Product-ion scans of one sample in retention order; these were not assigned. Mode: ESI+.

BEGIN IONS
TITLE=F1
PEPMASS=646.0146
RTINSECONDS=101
90.9737 79
164.9327 112
173.9946 134
323.1221 116
375.3910 95
387.2696 82
391.7343 89
430.8625 136
431.8451 115
435.8160 128
451.8345 93
455.5014 112
456.9833 81
457.7911 96
469.9763 84
471.9177 82
492.7772 84
498.8282 128
551.1057 90
569.2811 81
644.0089 999
644.0980 118
END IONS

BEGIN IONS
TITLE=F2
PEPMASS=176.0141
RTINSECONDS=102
51.9249 192
78.9832 246
84.9724 256
88.9824 253
97.9712 192
102.0465 223
104.9914 240
105.0668 196
106.9939 449
108.9948 223
116.9748 182
120.9500 324
133.9712 266
138.9501 550
139.9688 203
140.9605 418
152.9528 233
153.9744 189
156.9593 999
158.9678 526
167.1330 186
170.9897 189
END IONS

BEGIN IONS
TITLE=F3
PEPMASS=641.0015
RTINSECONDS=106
143.0833 409
231.0134 506
235.0282 389
269.9013 534
301.1496 361
331.2122 361
374.0286 416
414.1869 375
417.1009 402
418.8445 402
428.8549 527
446.8632 611
466.0453 416
480.4546 381
495.4548 402
505.7559 430
544.9531 486
545.2084 395
562.0085 389
602.0248 999
610.0854 409
637.9778 409
END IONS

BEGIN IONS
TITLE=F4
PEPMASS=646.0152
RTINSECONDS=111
292.0466 67
323.8480 65
353.9148 77
402.8646 65
410.8521 87
433.1433 83
441.8084 70
448.1531 90
450.8548 97
460.9740 73
477.1794 113
479.3009 73
499.7522 84
501.5759 72
503.8179 93
523.7834 68
539.4866 89
553.2593 82
559.1431 77
568.7974 119
581.7712 68
644.0092 999
END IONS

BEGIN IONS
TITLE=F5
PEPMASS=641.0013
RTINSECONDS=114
143.9884 545
314.1093 561
336.0672 479
382.8654 520
398.7732 578
428.8580 694
432.9117 545
443.9211 545
451.8472 495
455.9707 512
460.1548 503
475.8210 495
485.2994 545
487.8032 570
541.9998 479
555.8058 570
560.7707 719
581.7712 528
602.0236 999
603.0213 644
631.0078 520
637.9731 528
END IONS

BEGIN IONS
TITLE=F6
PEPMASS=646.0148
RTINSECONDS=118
221.1471 77
251.8777 85
301.1669 74
412.8327 96
414.8426 73
440.8017 88
465.0588 88
465.8179 84
478.1044 85
496.3712 96
503.8041 85
505.8454 105
508.7692 109
514.7729 73
530.1949 74
554.9482 83
573.8052 79
584.7619 84
585.9302 81
622.7501 95
644.0094 999
646.0229 77
END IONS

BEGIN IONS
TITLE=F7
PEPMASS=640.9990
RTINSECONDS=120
167.0328 230
314.9130 221
410.8480 265
430.8377 243
439.1673 252
457.9186 226
462.1697 326
467.1534 265
482.2997 230
495.7692 317
499.1789 235
506.3241 230
524.8804 261
534.8376 239
538.6418 269
554.7704 261
563.3203 265
601.9717 248
602.0265 999
605.7332 230
610.7537 261
622.0510 217
END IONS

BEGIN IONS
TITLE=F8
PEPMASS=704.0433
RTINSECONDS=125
84.9596 93
332.8713 79
420.4695 79
428.7893 73
432.0475 77
434.9614 74
460.8756 75
464.8660 88
482.7495 78
501.3086 93
510.8880 82
518.2609 73
524.7710 83
531.8350 79
545.7750 86
552.4504 85
580.4292 74
602.0103 223
607.1724 75
644.0076 999
645.0081 302
685.9559 79
END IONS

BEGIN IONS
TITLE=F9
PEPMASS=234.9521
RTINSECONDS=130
138.9616 111
149.0268 119
150.9453 133
156.9727 121
165.9605 129
178.9194 115
180.9675 125
186.9312 115
188.9644 156
193.9624 160
194.9520 144
198.9290 521
200.9264 121
201.9467 129
202.0785 119
202.9657 139
208.9797 113
216.9431 369
217.9277 137
221.9261 158
227.9628 115
234.9483 999
END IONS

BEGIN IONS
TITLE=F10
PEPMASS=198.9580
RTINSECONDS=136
64.0144 114
78.9814 105
84.9620 127
106.9897 247
113.9627 124
120.9517 538
122.9489 189
134.9402 120
138.9617 737
140.9592 174
146.0111 110
152.9621 140
156.9711 608
157.9600 109
158.9693 309
159.9791 110
174.9766 999
175.9810 107
176.9800 593
192.9763 144
192.9954 155
194.9891 212
END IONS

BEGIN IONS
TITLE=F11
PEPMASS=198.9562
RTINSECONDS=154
96.9349 107
106.9925 262
116.9321 250
120.9519 442
122.9492 133
125.0030 107
125.0386 100
138.9513 598
140.9580 366
148.9613 114
152.9538 100
155.9788 101
156.9713 722
158.9691 294
174.8609 114
174.9451 157
174.9786 999
176.9788 438
177.9846 98
192.9595 100
194.9870 268
195.9080 98
END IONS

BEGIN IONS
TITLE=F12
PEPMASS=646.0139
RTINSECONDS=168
197.0227 95
398.8367 89
407.8315 98
413.3097 101
419.8258 107
428.2791 100
429.8068 98
435.8616 111
444.8472 92
446.1143 100
446.3117 119
473.7592 101
483.5317 90
486.7939 90
490.8066 104
499.3120 111
506.4852 92
507.7745 101
544.7725 89
550.2520 93
557.2690 90
644.0117 999
END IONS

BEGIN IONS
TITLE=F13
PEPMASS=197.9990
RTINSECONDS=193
94.1177 90
106.0737 97
106.9900 85
107.0509 88
108.0525 85
120.9523 218
122.9480 243
134.9417 136
138.9567 303
139.9512 142
140.9597 197
142.9693 92
156.9635 558
158.9698 353
165.0618 101
174.9749 999
175.9062 93
175.9766 88
176.9782 302
188.9755 94
191.9521 104
192.9820 174
END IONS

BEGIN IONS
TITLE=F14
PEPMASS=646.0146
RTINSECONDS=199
140.0747 118
226.9945 117
238.0522 133
239.2468 118
284.9191 113
319.1323 93
364.8093 98
371.8445 98
400.8005 105
405.8348 110
424.8264 95
426.7748 110
458.9233 95
472.1467 102
474.2181 108
489.8068 113
492.7950 100
531.3128 107
554.4056 115
557.0909 148
581.2153 95
644.0067 999
END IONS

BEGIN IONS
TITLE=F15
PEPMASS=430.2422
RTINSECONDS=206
81.0746 164
95.0845 114
102.0938 166
115.0368 116
159.0637 394
175.0846 116
180.9354 120
216.1239 999
216.9429 121
217.1271 128
224.9534 121
225.9026 161
242.1414 178
305.1579 123
313.8944 125
318.8375 123
328.8397 137
332.8497 130
336.8621 139
338.8828 121
342.3205 116
395.8410 118
END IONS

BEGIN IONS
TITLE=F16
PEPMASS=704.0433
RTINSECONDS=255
159.0077 100
173.0546 119
176.9758 96
281.1133 99
390.8576 97
398.4122 112
439.5218 106
448.4227 112
493.3822 116
504.0947 103
508.3304 112
516.8051 99
530.3785 106
533.1107 100
540.7665 107
546.2353 105
559.7546 107
607.7560 102
626.3427 112
644.0078 999
644.1068 105
645.0063 194
END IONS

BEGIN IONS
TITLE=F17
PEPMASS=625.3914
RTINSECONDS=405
125.9942 28
245.9343 22
289.9458 37
290.9267 34
329.9539 26
331.9521 30
332.9648 26
351.9602 62
393.9701 62
414.9818 24
415.9720 33
455.9885 65
457.9904 23
475.9878 44
477.9901 118
540.0063 146
541.0118 36
558.0175 32
559.0176 27
622.0290 999
623.0331 461
625.3938 50
END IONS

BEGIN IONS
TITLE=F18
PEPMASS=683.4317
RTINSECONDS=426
171.0644 26
232.0997 23
271.1604 24
298.8843 26
301.1344 24
304.9359 27
327.1190 21
332.1773 22
345.1735 23
345.2363 24
364.3160 31
401.6966 28
408.3096 22
452.3082 22
456.4780 29
459.4901 22
492.3672 23
541.2614 26
556.2562 24
653.5172 26
680.8834 31
683.4338 999
END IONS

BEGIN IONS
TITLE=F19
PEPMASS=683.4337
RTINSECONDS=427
90.9795 20
135.1243 19
216.2234 18
252.9456 15
259.1357 17
372.2243 16
375.2451 20
385.1708 26
398.0871 15
404.3626 16
429.9721 15
435.0034 17
438.9387 15
490.2655 16
507.2062 15
521.7567 16
575.2069 17
584.2341 15
588.7692 17
642.5310 16
680.0709 15
683.4330 999
END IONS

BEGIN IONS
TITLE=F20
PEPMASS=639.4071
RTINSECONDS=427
141.0553 22
155.0692 24
224.0660 22
245.1498 21
248.2065 22
255.1478 20
299.9335 23
321.2039 27
335.1316 21
339.2180 27
354.8319 20
357.2321 40
379.8571 21
383.2460 20
391.1880 22
398.8490 29
530.7680 22
555.3003 24
573.1729 20
580.2527 21
588.0459 24
639.4076 999
END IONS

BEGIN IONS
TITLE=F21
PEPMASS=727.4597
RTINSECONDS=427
209.1209 35
249.1972 34
273.1315 43
380.8496 47
430.3267 34
445.2251 41
447.2324 44
448.9914 36
466.3379 40
480.6688 46
489.3460 37
500.3083 39
518.7957 38
548.2911 36
556.3689 38
594.8724 38
609.7526 41
645.2752 43
652.6791 43
669.8860 35
675.7076 38
727.4603 999
END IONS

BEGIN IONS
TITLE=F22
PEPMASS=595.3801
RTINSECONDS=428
135.0804 20
155.0643 16
171.0674 22
180.9570 21
226.1688 16
229.9967 17
292.9034 21
301.1418 35
317.2094 24
339.2199 16
341.8575 16
349.1665 16
358.2365 18
383.8466 18
392.9909 19
399.3613 17
418.8451 18
420.8573 17
489.3240 18
557.8094 17
593.3364 16
595.3802 999
END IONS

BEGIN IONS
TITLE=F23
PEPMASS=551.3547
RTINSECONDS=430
95.0496 18
127.0429 17
142.9622 17
199.0938 25
216.0889 16
217.1246 17
244.0833 17
248.9367 18
266.9215 17
301.1448 32
339.2244 24
345.2953 18
389.8522 19
390.8616 17
394.8448 16
425.2126 23
445.1746 17
465.2458 38
493.8681 18
515.1434 17
533.4780 18
551.3546 999
END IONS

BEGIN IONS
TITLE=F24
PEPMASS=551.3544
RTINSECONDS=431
155.0705 38
199.0957 51
263.9128 37
268.0432 32
270.3202 35
283.8932 33
291.8871 34
292.2472 35
314.9273 33
324.2524 34
345.1771 37
345.2421 44
346.2348 56
357.2272 41
359.9088 43
380.2173 39
390.8969 34
410.3326 34
472.8339 36
481.8417 34
511.1662 35
551.3547 999
END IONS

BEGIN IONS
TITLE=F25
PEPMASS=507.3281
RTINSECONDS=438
156.0759 100
193.0887 113
233.1124 117
239.0840 100
246.9147 132
294.8734 100
307.1269 119
327.2125 115
341.6811 110
345.2400 115
356.0536 128
361.0866 110
378.8774 104
381.9521 110
390.8381 108
399.8461 134
423.2219 104
427.8599 106
454.2171 106
462.2556 108
505.3186 104
507.3273 999
END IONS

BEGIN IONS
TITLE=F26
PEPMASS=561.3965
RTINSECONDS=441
186.1361 95
187.1165 87
234.9007 118
240.9251 98
262.8902 91
262.9128 132
277.9328 111
280.9135 89
291.2390 91
297.2440 108
300.8053 106
327.2235 105
330.3884 94
356.3878 102
364.8590 102
375.0219 91
427.3463 98
430.1742 87
474.2445 97
482.8463 91
517.1490 102
561.3990 999
END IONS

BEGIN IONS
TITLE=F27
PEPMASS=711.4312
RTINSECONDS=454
112.0482 94
140.0395 80
173.1384 82
177.0578 80
213.1010 83
226.9437 86
246.1063 91
257.1394 88
305.1478 88
326.1059 83
352.0401 110
369.8769 110
370.8626 83
425.0642 94
434.8371 80
442.7871 95
474.5041 82
518.4742 91
580.2287 104
588.6437 120
709.5074 88
711.4305 999
END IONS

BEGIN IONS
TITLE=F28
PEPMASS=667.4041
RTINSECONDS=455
132.9906 50
243.0812 49
245.0813 49
318.8733 49
325.2305 56
332.8463 44
336.9390 63
343.2299 47
355.2027 50
371.2354 44
417.2923 47
429.1109 47
448.0104 48
477.0320 48
529.0245 49
588.7064 49
602.7676 47
623.0486 49
657.4108 46
664.4604 81
665.3196 46
667.4003 999
END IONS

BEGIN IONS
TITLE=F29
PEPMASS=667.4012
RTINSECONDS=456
140.0630 59
198.9530 55
200.1071 49
227.0995 54
320.9569 56
333.3870 56
342.1664 61
350.8662 50
359.8713 62
369.2082 50
401.8362 66
433.8018 50
458.9193 57
493.3073 50
512.7775 64
589.7729 56
626.8455 53
639.8882 56
641.6343 55
664.4333 56
664.4717 57
667.4031 999
END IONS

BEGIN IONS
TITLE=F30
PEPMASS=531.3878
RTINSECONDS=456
103.0570 61
127.0071 56
176.9388 62
237.0290 67
291.2234 64
300.8845 64
327.2341 62
339.2382 60
340.3852 75
343.2225 95
367.1674 65
367.3579 64
369.8770 55
371.1320 65
383.8739 59
389.7699 69
422.0122 61
427.9833 62
473.1886 61
488.8098 66
507.0764 66
531.3851 999
END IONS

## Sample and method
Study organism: Rattus norvegicus
Acquired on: maXis
Method: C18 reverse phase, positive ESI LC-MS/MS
